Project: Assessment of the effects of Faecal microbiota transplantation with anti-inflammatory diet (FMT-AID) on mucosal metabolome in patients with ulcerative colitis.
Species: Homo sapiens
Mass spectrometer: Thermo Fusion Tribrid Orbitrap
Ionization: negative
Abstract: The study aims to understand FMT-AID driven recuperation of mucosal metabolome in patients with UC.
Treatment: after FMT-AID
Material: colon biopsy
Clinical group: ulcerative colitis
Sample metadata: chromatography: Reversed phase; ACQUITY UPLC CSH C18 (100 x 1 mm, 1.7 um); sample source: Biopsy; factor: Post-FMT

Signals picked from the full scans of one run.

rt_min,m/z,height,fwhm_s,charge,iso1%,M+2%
5.73,213.0769,2.9e4,9,-,-,-
5.73,195.0663,1.8e4,7,-,-,-
5.73,126.9049,1.6e4,83,-,-,-
5.73,494.1818,1.6e4,9,-,-,-
5.73,298.1775,1.3e4,11,-,-,-
5.73,462.1554,9.1e3,9,-,-,-
5.73,221.0820,8.9e3,92,-,-,-
5.73,140.0117,7.5e3,37,-,-,-
5.76,284.1618,2.1e4,11,-,-,-
5.76,253.0468,1.7e4,14,-,-,-
5.76,206.0460,1.1e4,23,-,-,-
5.76,283.0574,9.8e3,16,-,-,-
5.76,327.8594,7.1e3,46,-,-,-
5.79,190.0510,7.5e4,11,1,10,-
5.79,582.1915,2.6e4,7,-,-,-
5.79,276.0913,2.2e4,7,-,-,-
5.79,375.8781,1.6e4,201,-,-,-
5.79,477.5660,1.2e4,133,-,-,-
5.79,90.7731,8.9e3,30,-,-,-
5.79,465.5833,8.9e3,23,-,-,-
5.79,137.9910,7.3e3,34,-,-,-
5.79,289.9344,7.2e3,21,-,-,-
5.79,458.5795,6.7e3,18,-,-,-
5.79,325.9012,6.5e3,39,-,-,-
5.79,172.0615,6.4e3,96,-,-,-
5.79,349.9069,6.3e3,32,-,-,-
5.79,91.0990,5.8e3,34,-,-,-
5.82,90.9938,4.1e4,23,-,-,-
5.82,248.9001,2.0e4,188,-,-,-
5.82,202.9610,6.2e3,28,-,-,-
5.82,311.8337,5.4e3,16,-,-,-
5.85,196.9855,2.4e4,67,-,-,-
5.85,160.0403,2.4e4,11,-,-,-
5.85,350.1360,1.5e4,9,-,-,-
5.85,380.1466,9.1e3,11,-,-,-
5.85,668.0957,8.8e3,103,-,-,-
5.85,584.3779,8.7e3,7,-,-,-
5.85,105.0191,7.5e3,32,-,-,-
5.88,229.8743,1.9e4,195,-,-,-
5.88,202.0180,1.6e4,27,-,-,-
5.88,627.1224,1.3e4,122,-,-,-
5.88,299.9244,8.6e3,35,-,-,-
5.88,139.0035,7.9e3,119,-,-,-
5.88,159.9792,7.0e3,16,-,-,-
5.88,98.9642,6.6e3,21,-,-,-
5.88,610.0593,5.8e3,20,-,-,-
5.91,207.0511,7.3e4,256,1,7,-
5.91,186.9295,2.5e4,210,-,-,-
5.91,245.1032,2.4e4,11,-,-,-
5.91,286.9085,8.3e3,37,-,-,-
5.91,208.9342,7.9e3,27,-,-,-
5.91,155.0713,7.8e3,71,-,-,-
5.91,150.0262,7.5e3,12,-,-,-
5.91,319.1401,6.8e3,7,-,-,-
5.91,102.9486,6.5e3,14,-,-,-
5.91,195.9891,6.4e3,7,-,-,-
5.94,304.9141,5.6e4,290,-,-,-
5.94,91.0125,3.2e4,14,-,-,-
5.94,410.1571,2.4e4,9,-,-,-
5.94,681.2855,1.6e4,7,-,-,-
5.94,275.1138,8.3e3,20,-,-,-
5.94,68.9955,6.5e3,12,-,-,-
5.94,357.8731,6.2e3,16,-,-,-
5.94,180.8996,5.8e3,12,-,-,-
5.97,515.2838,9.3e4,9,1,23,-
5.97,93.0344,2.0e4,9,-,-,-
5.97,648.3003,1.5e4,7,-,-,-
5.97,222.9502,1.1e4,108,-,-,-
5.97,489.5715,1.0e4,62,-,-,-
5.97,194.9898,1.0e4,208,-,-,-
5.97,342.1672,9.3e3,7,-,-,-
5.97,169.0506,8.4e3,190,-,-,-
5.97,121.9439,7.9e3,43,-,-,-
5.97,273.0982,7.6e3,25,-,-,-
5.97,222.9473,6.6e3,25,-,-,-
6.00,259.1301,1.0e5,7,-,-,-
6.00,138.0559,5.1e4,11,-,-,-
6.00,182.0458,2.0e4,12,-,-,-
6.00,246.9681,1.5e4,119,-,-,-
6.00,179.0713,1.4e4,16,-,-,-
6.00,281.1120,1.2e4,7,-,-,-
6.00,162.9337,1.0e4,32,-,-,-
6.00,328.1517,1.0e4,9,-,-,-
6.00,189.0769,9.7e3,14,-,-,-
6.00,433.8717,6.8e3,67,-,-,-
6.03,307.8907,2.3e4,183,-,-,-
6.03,275.8799,1.9e4,195,-,-,-
6.03,174.9606,9.3e3,34,-,-,-
6.03,187.9418,8.7e3,41,-,-,-
6.03,359.1285,7.6e3,11,-,-,-
6.03,477.5888,6.3e3,23,-,-,-
6.05,123.0086,3.9e4,403,-,-,-
6.05,215.0827,3.5e4,7,-,-,-
6.05,276.0879,1.9e4,7,-,-,-
6.05,156.8948,7.6e3,80,-,-,-
6.05,208.9346,7.6e3,34,-,-,-
6.05,130.9288,6.4e3,46,-,-,-
6.08,289.0654,3.8e4,9,-,-,-
6.08,660.2755,2.0e4,9,-,-,-
6.08,428.2881,1.9e4,11,-,-,-
6.08,254.9171,1.4e4,204,-,-,-
6.08,277.8769,8.1e3,149,-,-,-
6.08,529.2629,6.9e3,7,-,-,-
6.08,330.8994,6.7e3,60,-,-,-
6.08,385.8678,6.4e3,9,-,-,-
6.08,174.9821,5.9e3,25,-,-,-
6.11,174.0020,2.2e4,98,-,-,-
6.11,289.8856,1.6e4,190,-,-,-
6.11,460.1076,1.3e4,76,-,-,-
6.11,259.9339,1.3e4,229,-,-,-
6.11,171.9469,8.1e3,71,-,-,-
6.11,510.1531,7.2e3,14,-,-,-
6.11,196.0615,7.1e3,37,-,-,-
6.11,426.0223,6.8e3,16,-,-,-
6.14,488.1711,4.3e4,21,1,21,-
6.14,220.0649,2.6e4,11,-,-,-
6.14,124.0403,2.0e4,462,-,-,-
6.14,387.1233,1.6e4,9,-,-,-
6.14,272.9674,1.3e4,112,-,-,-
6.14,293.1509,1.2e4,7,-,-,-
6.14,289.1295,1.0e4,27,-,-,-
6.17,302.1069,5.1e4,11,-,-,-
6.17,146.9232,3.6e4,46,-,-,-
6.17,125.0243,1.4e4,316,-,-,-
6.17,136.0403,1.1e4,423,-,-,-
6.17,154.0509,1.1e4,419,-,-,-
6.17,112.9720,9.1e3,119,-,-,-
6.17,143.9335,8.5e3,41,-,-,-
6.17,231.8714,6.7e3,48,-,-,-
6.17,174.9301,6.5e3,41,-,-,-
6.20,303.1023,4.5e4,7,-,-,-
6.20,119.9468,2.2e4,202,-,-,-
6.20,242.0671,1.2e4,44,-,-,-
6.20,316.5318,9.9e3,138,-,-,-
6.20,150.9826,8.2e3,89,-,-,-
6.20,116.9142,7.7e3,119,-,-,-
6.20,166.0590,5.6e3,20,-,-,-
6.23,157.0117,5.6e4,323,-,-,-
6.23,178.0509,3.2e4,14,-,-,-
6.23,411.1272,2.2e4,9,-,-,-
6.23,180.0302,1.9e4,384,-,-,-
6.23,274.0335,1.9e4,7,-,-,-
6.23,177.9570,1.9e4,226,-,-,-
6.23,325.8623,1.8e4,213,-,-,-
6.23,169.0142,1.8e4,217,-,-,-
6.23,217.1082,1.1e4,27,-,-,-
6.23,500.3090,1.1e4,7,-,-,-
6.23,127.0763,9.2e3,28,-,-,-
6.23,202.0722,7.1e3,25,-,-,-
6.23,376.0666,6.6e3,20,-,-,-
6.23,163.8973,6.5e3,23,-,-,-
6.23,327.9213,6.5e3,16,-,-,-
6.23,103.9200,5.8e3,14,-,-,-
6.26,206.9727,3.3e4,256,-,-,-
6.26,378.1690,1.4e4,7,-,-,-
6.26,413.2044,1.1e4,12,-,-,-
6.26,589.1136,7.4e3,16,-,-,-
6.26,394.8914,6.0e3,18,-,-,-
6.29,245.1032,9.7e4,9,1,10,-
6.29,233.1032,6.5e4,9,-,-,-
6.29,91.0133,4.0e4,14,-,-,-
6.29,112.9990,2.8e4,41,-,-,-
6.29,651.3115,9.0e3,7,-,-,-
6.29,443.8656,8.2e3,169,-,-,-
6.29,403.8787,7.8e3,69,-,-,-
6.29,123.0279,6.8e3,23,-,-,-
6.29,180.8996,5.6e3,14,-,-,-
6.29,215.0925,4.8e3,14,-,-,-
6.32,164.9272,5.5e4,313,-,-,-
6.32,293.1145,5.3e4,9,-,-,-
6.32,146.9611,4.9e4,320,-,-,-
6.32,191.9463,3.1e4,306,-,-,-
6.32,166.9243,1.8e4,290,-,-,-
6.32,252.0879,1.8e4,9,-,-,-
6.32,568.7729,1.2e4,85,-,-,-
6.32,196.8853,6.7e3,12,-,-,-
6.32,234.9118,6.7e3,27,-,-,-
6.32,143.9352,6.6e3,41,-,-,-
6.32,349.1508,6.5e3,25,-,-,-
6.35,300.1567,2.1e4,7,-,-,-
6.35,203.0925,1.9e4,11,-,-,-
6.35,414.2138,1.4e4,7,-,-,-
6.35,232.9351,8.4e3,123,-,-,-
6.35,559.2741,7.9e3,7,-,-,-
6.35,320.8865,7.7e3,82,-,-,-
6.35,195.9891,7.3e3,14,-,-,-
6.35,439.8886,6.7e3,14,-,-,-
6.35,286.9085,6.3e3,7,-,-,-
6.35,175.0611,6.3e3,11,-,-,-
6.35,535.0377,5.1e3,14,-,-,-
6.38,219.9516,1.4e4,243,-,-,-
6.38,213.0769,1.0e4,23,-,-,-
6.38,156.0301,8.8e3,170,-,-,-
6.38,195.0663,7.2e3,27,-,-,-
6.38,381.2146,6.9e3,7,-,-,-
6.38,351.9049,6.5e3,11,-,-,-
6.38,140.0117,6.0e3,11,-,-,-
6.38,109.0293,5.8e3,23,-,-,-
6.38,185.0932,5.2e3,18,-,-,-
6.41,178.9777,5.1e4,256,-,-,-
